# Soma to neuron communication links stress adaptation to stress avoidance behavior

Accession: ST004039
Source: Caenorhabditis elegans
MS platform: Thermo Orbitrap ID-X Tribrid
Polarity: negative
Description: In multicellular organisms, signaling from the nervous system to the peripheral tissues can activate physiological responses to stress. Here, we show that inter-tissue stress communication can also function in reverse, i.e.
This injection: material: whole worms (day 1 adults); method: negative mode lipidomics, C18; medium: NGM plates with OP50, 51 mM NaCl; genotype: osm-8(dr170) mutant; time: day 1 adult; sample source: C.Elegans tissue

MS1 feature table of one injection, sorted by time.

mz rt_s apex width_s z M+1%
427.2697 532 3.9e4 32 - -
473.3845 533 1.2e5 8 - -
479.3737 533 1.2e5 21 1 32
469.3896 533 8.8e4 9 - -
367.3578 533 7.6e4 38 - -
257.2120 533 5.4e4 64 - -
589.3229 533 4.8e4 12 - -
281.1030 533 4.4e4 58 - -
339.2172 533 4.1e4 11 - -
253.1808 533 3.5e4 20 - -
373.2591 533 3.4e4 9 - -
822.5279 535 7.3e4 8 - -
273.9785 535 4.2e4 12 - -
476.2579 535 4.2e4 15 - -
489.1969 535 3.8e4 20 - -
357.2643 535 3.8e4 55 - -
876.5747 536 1.4e5 14 1 45
760.5492 536 1.2e5 9 1 55
722.4756 536 7.3e4 9 - -
469.2440 536 3.7e4 23 - -
750.5277 538 6.0e4 6 - -
795.5174 541 1.5e5 9 1 48
299.0061 541 5.7e4 27 - -
332.1795 541 3.8e4 15 - -
573.3277 542 3.8e4 34 - -
746.4981 544 1.0e5 17 1 48
784.5145 544 6.3e4 21 1 71
297.0972 544 3.9e4 15 - -
786.5069 545 2.3e5 11 1 54
660.4605 545 1.8e5 9 - -
721.4808 545 4.0e4 6 - -
908.5623 547 8.9e4 11 1 53
305.0230 547 6.0e4 27 - -
748.4908 548 2.1e5 9 1 37
408.3480 548 8.7e4 8 - -
469.2289 548 4.8e4 27 - -
543.2807 548 4.5e4 85 - -
744.5544 548 3.9e4 15 - -
698.4755 550 1.7e5 12 1 51
631.3331 550 3.5e4 20 - -
783.5172 551 9.5e4 12 - -
261.1706 551 4.6e4 87 - -
345.1187 551 3.9e4 78 - -
896.5619 553 9.1e4 11 1 65
290.1325 553 5.3e4 108 - -
429.2855 553 4.7e4 8 - -
494.2235 553 4.3e4 23 - -
452.1768 553 3.6e4 20 - -
513.3064 553 3.4e4 18 - -
300.1168 553 3.4e4 12 - -
710.4757 554 1.6e5 8 - -
627.5202 554 9.1e4 8 - -
1047.5389 554 7.6e4 8 - -
436.1820 554 4.6e4 20 - -
498.2187 554 3.7e4 18 - -
571.2757 554 3.6e4 20 - -
297.0971 554 3.5e4 53 - -
768.5177 556 1.1e5 9 - -
454.1927 556 5.1e4 12 - -
411.3841 556 3.6e4 12 - -
736.4912 559 1.9e5 8 1 62
733.5018 559 1.0e5 9 - -
742.5366 559 5.8e4 8 - -
637.2536 559 5.7e4 9 - -
687.4798 560 4.7e4 8 - -
537.2550 560 3.5e4 11 - -
425.3633 562 7.3e4 12 - -
972.5932 562 6.6e4 8 - -
289.9925 562 4.9e4 59 - -
439.3789 562 4.4e4 21 - -
547.2389 562 4.4e4 47 - -
852.5749 564 1.9e5 18 - -
822.5276 564 6.1e4 9 - -
390.3123 564 5.0e4 137 - -
260.1584 564 4.0e4 24 - -
258.1427 564 3.8e4 6 - -
908.5620 565 1.3e5 8 1 44
742.5023 565 1.2e5 8 - -
396.3481 565 9.2e4 6 - -
762.5071 565 9.1e4 9 - -
589.2861 565 6.0e4 41 - -
605.3177 565 5.5e4 65 - -
327.1082 565 3.5e4 33 - -
434.2473 565 3.4e4 14 - -
555.3837 567 1.8e5 9 1 47
257.1756 567 8.0e4 56 - -
920.5627 567 7.8e4 6 - -
834.5279 567 7.3e4 6 - -
339.2173 567 6.6e4 23 - -
402.2210 567 5.4e4 35 - -
693.4732 567 4.6e4 8 - -
332.1794 567 4.5e4 14 - -
457.3167 567 4.3e4 44 - -
416.2004 567 4.2e4 26 - -
340.2935 568 5.8e4 184 - -
541.3927 568 5.7e4 6 - -
395.3163 568 5.5e4 50 - -
273.9785 568 5.2e4 12 - -
513.2701 568 4.5e4 75 - -
857.4962 568 4.0e4 9 - -
543.3171 568 3.9e4 32 - -
533.3329 568 3.6e4 35 - -
485.4571 570 1.6e5 8 - -
557.2964 570 6.4e4 14 - -
425.2904 570 5.8e4 87 - -
331.2125 570 5.0e4 120 - -
471.3323 570 5.0e4 30 - -
392.2004 570 4.4e4 33 - -
405.2490 570 4.4e4 56 - -
389.2540 570 4.1e4 6 - -
288.1169 570 3.9e4 181 - -
469.2439 570 3.7e4 15 - -
416.2367 571 6.5e4 43 - -
507.2807 571 6.2e4 23 - -
840.5303 571 6.1e4 9 1 53
376.2054 571 5.8e4 75 - -
415.1604 571 5.4e4 27 - -
411.2020 571 5.2e4 203 - -
587.3070 571 4.8e4 56 - -
448.2265 571 4.7e4 37 - -
267.1601 571 4.6e4 155 - -
443.3010 571 4.6e4 90 - -
477.3065 571 4.5e4 15 - -
545.3328 571 4.4e4 88 - -
621.3122 571 3.6e4 15 - -
372.1741 571 3.6e4 38 - -
573.3641 571 3.5e4 11 - -
504.2527 571 3.5e4 11 - -
411.2748 571 3.5e4 24 - -
399.2021 573 1.4e5 85 - -
417.2489 573 1.0e5 52 - -
867.5496 573 9.7e4 14 1 58
367.2850 573 7.9e4 30 - -
339.2537 573 6.2e4 49 - -
358.1949 573 5.9e4 55 - -
478.2372 573 5.3e4 35 - -
577.3227 573 5.2e4 37 - -
397.2591 573 5.1e4 40 - -
344.1793 573 5.0e4 47 - -
543.2806 573 4.9e4 30 - -
459.1867 573 4.9e4 139 - -
483.3687 573 4.7e4 49 - -
455.3009 573 4.4e4 32 - -
409.2955 573 4.2e4 69 - -
425.2176 573 4.2e4 21 - -
257.2120 573 4.1e4 21 - -
573.3276 573 4.1e4 41 - -
437.2024 573 3.8e4 24 - -
605.3540 573 3.7e4 12 - -
686.4758 574 1.7e5 9 1 38
850.5592 574 1.1e5 14 1 44
475.2182 574 1.0e5 265 - -
648.4602 574 8.3e4 8 - -
1028.5807 574 8.3e4 18 1 62
791.4859 574 6.1e4 6 - -
459.2960 574 5.8e4 38 - -
485.3117 574 5.0e4 32 - -
439.3061 574 4.2e4 21 - -
557.3329 574 3.7e4 12 - -
281.1394 576 9.0e4 102 - -
366.3374 576 7.2e4 6 - -
270.2518 576 4.6e4 81 - -
281.1757 576 3.8e4 23 - -
871.5330 577 7.1e4 9 - -
302.1689 577 4.6e4 26 - -
633.3485 577 3.6e4 33 - -
783.5173 579 9.3e4 9 - -
761.5805 580 9.7e4 11 - -
591.3384 580 7.4e4 26 - -
289.9981 580 4.7e4 14 - -
474.2423 580 4.6e4 30 - -
489.3065 580 4.4e4 24 - -
415.3061 580 4.2e4 29 - -
411.2384 580 3.6e4 26 - -
460.2630 580 3.5e4 20 - -
1482.0988 582 1.1e5 6 - -
381.3734 582 7.8e4 35 - -
1484.0990 582 7.1e4 6 - -
300.1532 582 6.3e4 29 - -
474.2860 582 5.2e4 41 - -
295.1548 582 4.5e4 50 - -
561.2548 582 4.1e4 84 - -
399.3111 582 4.0e4 21 - -
401.1449 582 3.6e4 12 - -
260.1582 582 3.6e4 30 - -
795.5169 583 1.9e5 8 1 48
764.5436 583 1.4e5 9 1 55
934.5776 583 9.9e4 12 1 66
446.2473 583 5.2e4 52 - -
314.1688 583 3.6e4 9 - -
257.2396 585 5.7e4 69 - -
416.2003 585 3.7e4 20 - -
301.2172 586 5.9e4 46 - -
401.2903 586 3.4e4 15 - -
497.3480 586 3.4e4 15 - -
551.3069 588 4.5e4 43 - -
513.3065 588 3.6e4 11 - -
922.5776 589 1.4e5 20 - -
878.5900 589 5.4e4 12 - -
1004.5813 589 3.9e4 12 - -
674.4761 591 1.9e5 9 1 40
747.4965 591 1.1e5 9 - -
345.1187 591 4.8e4 32 - -
772.5123 592 2.1e5 8 1 38
797.5327 592 1.0e5 11 - -
742.5368 592 5.3e4 8 - -
477.1973 592 3.7e4 15 - -
499.2180 592 3.5e4 23 - -
700.3235 594 7.7e4 17 - -
809.5330 594 6.1e4 9 - -
479.2495 594 4.5e4 49 - -
387.0259 594 3.4e4 6 - -
897.5479 595 1.4e5 9 1 71
972.5930 595 9.3e4 12 1 48
790.5382 595 7.3e4 8 - -
305.0229 595 5.0e4 18 - -
739.4785 597 1.6e5 9 1 42
833.4961 597 5.7e4 12 - -
469.2287 597 3.8e4 12 - -
317.9766 597 3.6e4 24 - -
686.4757 599 1.7e5 8 1 41
796.5488 599 3.7e4 11 - -
730.5021 602 1.1e5 9 1 44
810.5300 602 5.8e4 14 - -
547.2391 602 4.5e4 24 - -
761.5804 603 8.8e4 6 - -
257.2121 603 4.8e4 44 - -
439.3789 603 4.5e4 23 - -
818.4944 605 1.8e5 9 1 55
733.5019 605 1.2e5 8 - -
389.1449 605 4.6e4 199 - -
339.2172 605 3.6e4 24 - -
756.5175 606 2.3e5 9 1 50
884.5617 606 1.6e5 9 1 56
767.5565 606 7.8e4 8 - -
427.3061 606 7.1e4 151 - -
427.2697 606 6.8e4 203 - -
404.2004 606 5.4e4 27 - -
321.1918 606 5.1e4 120 - -
579.3019 606 5.0e4 24 - -
471.3323 606 4.1e4 20 - -
288.1168 606 3.8e4 14 - -
355.2486 608 9.0e4 14 - -
501.2340 608 7.9e4 21 - -
485.2389 608 7.5e4 12 - -
302.1691 608 6.1e4 14 - -
631.3331 608 5.8e4 26 - -
483.3322 608 5.2e4 62 - -
289.9982 608 4.6e4 50 - -
455.3011 608 4.2e4 20 - -
437.2024 608 4.0e4 47 - -
565.2862 608 4.0e4 59 - -
543.2442 608 3.9e4 11 - -
633.3119 608 3.4e4 9 - -
667.3317 609 1.7e5 9 1 55
699.3213 609 1.2e5 11 - -
711.4963 609 1.1e5 9 - -
923.5811 609 8.2e4 12 - -
272.1220 609 6.8e4 18 - -
253.1808 609 6.3e4 69 - -
926.5131 609 5.8e4 9 - -
623.3030 609 5.6e4 6 - -
467.3737 609 5.2e4 78 - -
483.3687 609 4.9e4 27 - -
427.3425 609 3.7e4 17 - -
469.2439 609 3.6e4 12 - -
712.4910 611 1.5e5 11 1 51
621.3050 611 1.4e5 9 - -
731.3860 611 1.2e5 11 1 57
589.3225 611 9.2e4 15 - -
745.4022 611 7.6e4 11 1 68
505.2288 611 7.4e4 134 - -
575.3435 611 6.9e4 99 - -
673.3439 611 6.6e4 8 - -
692.3230 611 6.4e4 6 - -
707.3654 611 5.7e4 8 - -
476.2578 611 5.6e4 110 - -
744.5544 611 4.6e4 6 - -
362.1898 611 4.6e4 29 - -
835.5332 611 4.3e4 6 - -
619.3331 611 3.8e4 26 - -
793.6068 612 5.0e4 8 - -
281.1029 612 4.7e4 81 - -
332.1795 612 4.3e4 17 - -
411.2747 612 3.8e4 58 - -
445.1710 612 3.6e4 17 - -
557.2964 614 3.7e4 35 - -
855.5486 615 4.0e4 8 - -
479.2130 615 3.8e4 20 - -
499.3634 615 3.4e4 11 - -
934.5777 617 1.6e5 11 1 65
479.2493 617 4.4e4 15 - -
543.3171 617 3.7e4 11 - -
446.2473 617 3.5e4 12 - -
897.5480 618 1.6e5 8 1 61
910.5776 618 9.2e4 12 - -
481.2289 618 4.8e4 55 - -
299.0059 618 3.4e4 14 - -
648.3240 621 1.7e5 6 - -
662.4761 621 1.6e5 9 - -
659.5462 621 6.0e4 6 - -
555.3844 623 5.3e4 8 - -
309.2797 623 3.6e4 23 - -
724.4914 624 8.2e4 12 - -
791.5902 624 6.0e4 9 - -
870.5636 624 4.0e4 6 - -
313.0783 626 1.7e5 11 - -
1030.5964 626 6.8e4 14 1 56
297.0470 626 5.8e4 8 - -
760.5123 628 1.7e5 9 - -
809.5329 628 7.7e4 8 - -
849.6197 629 1.5e5 8 1 46
787.6298 629 1.0e5 6 - -
756.4790 629 4.9e4 6 - -
305.0229 629 4.8e4 18 - -
477.1973 629 3.9e4 18 - -
295.1548 631 3.6e4 18 - -
700.3234 632 2.2e5 15 1 32
598.3050 632 1.6e5 9 1 35
872.5618 634 7.3e4 17 - -
467.4465 634 6.6e4 8 - -
471.3324 634 4.5e4 18 - -
317.9766 634 4.4e4 24 - -
433.1712 634 3.5e4 24 - -
776.5230 635 1.2e5 9 1 56
831.5497 635 7.2e4 9 - -
814.5596 635 5.7e4 9 - -
992.5808 635 5.3e4 11 - -
478.2374 635 4.9e4 34 - -
261.1706 635 4.2e4 61 - -
300.1168 635 4.1e4 9 - -
535.2758 637 1.3e5 216 - -
389.2177 637 1.2e5 244 - -
533.2966 637 1.1e5 72 - -
547.3123 637 7.8e4 72 - -
309.1706 637 7.2e4 40 - -
367.2486 637 6.4e4 111 - -
573.3277 637 4.9e4 119 - -
327.1081 637 4.6e4 34 - -
489.3064 637 4.3e4 11 - -
405.2490 637 4.1e4 35 - -
439.3061 637 4.1e4 18 - -
453.3583 637 4.1e4 8 - -
302.1690 637 3.8e4 9 - -
557.2964 637 3.7e4 14 - -
455.3738 637 3.6e4 41 - -
445.2076 638 1.5e5 486 - -
425.3269 638 8.2e4 38 - -
385.1500 638 6.6e4 102 - -
447.1868 638 6.4e4 137 - -
369.2279 638 6.3e4 131 - -
469.2440 638 5.7e4 49 - -
443.3010 638 5.6e4 105 - -
389.1449 638 5.1e4 117 - -
301.2171 638 5.1e4 40 - -
415.1604 638 4.8e4 56 - -
284.1219 638 4.4e4 82 - -
339.2173 638 4.3e4 17 - -
404.2367 638 4.2e4 14 - -
273.9786 638 4.0e4 17 - -
469.2076 638 3.6e4 27 - -
416.0216 638 3.5e4 17 - -
410.3636 640 1.3e5 8 - -
413.1814 640 1.1e5 75 - -
799.6274 640 8.6e4 9 - -
375.2384 640 7.8e4 70 - -
315.2175 640 6.9e4 213 - -
577.2863 640 6.1e4 149 - -
427.3425 640 4.7e4 52 - -
559.3486 640 4.5e4 26 - -
607.3333 640 4.1e4 18 - -
782.5329 641 7.6e4 17 - -
507.2808 641 5.6e4 91 - -
587.3071 641 4.8e4 44 - -
302.1325 641 3.7e4 62 - -
547.2390 641 3.7e4 26 - -
254.2205 641 3.6e4 37 - -
467.3738 643 4.1e4 8 - -
409.2955 643 3.4e4 11 - -
785.5325 644 1.5e5 9 - -
782.4951 644 7.5e4 9 - -
744.5179 646 2.2e5 12 1 45
747.5175 646 2.2e5 11 1 42
820.5099 647 6.7e4 8 - -
302.1689 647 3.7e4 24 - -
267.1601 649 4.0e4 46 - -
898.5778 650 1.8e5 9 1 44
289.9925 650 5.7e4 76 - -
819.5496 650 5.1e4 6 - -
855.5361 650 5.1e4 6 - -
435.1868 650 5.0e4 157 - -
664.3966 650 4.9e4 6 - -
503.2131 650 4.6e4 35 - -
295.1186 652 7.1e4 107 - -
499.2908 652 5.5e4 139 - -
402.2211 652 4.4e4 43 - -
633.3123 652 4.1e4 18 - -
477.2702 653 1.3e5 233 - -
415.3062 653 4.6e4 82 - -
477.3065 653 4.1e4 41 - -
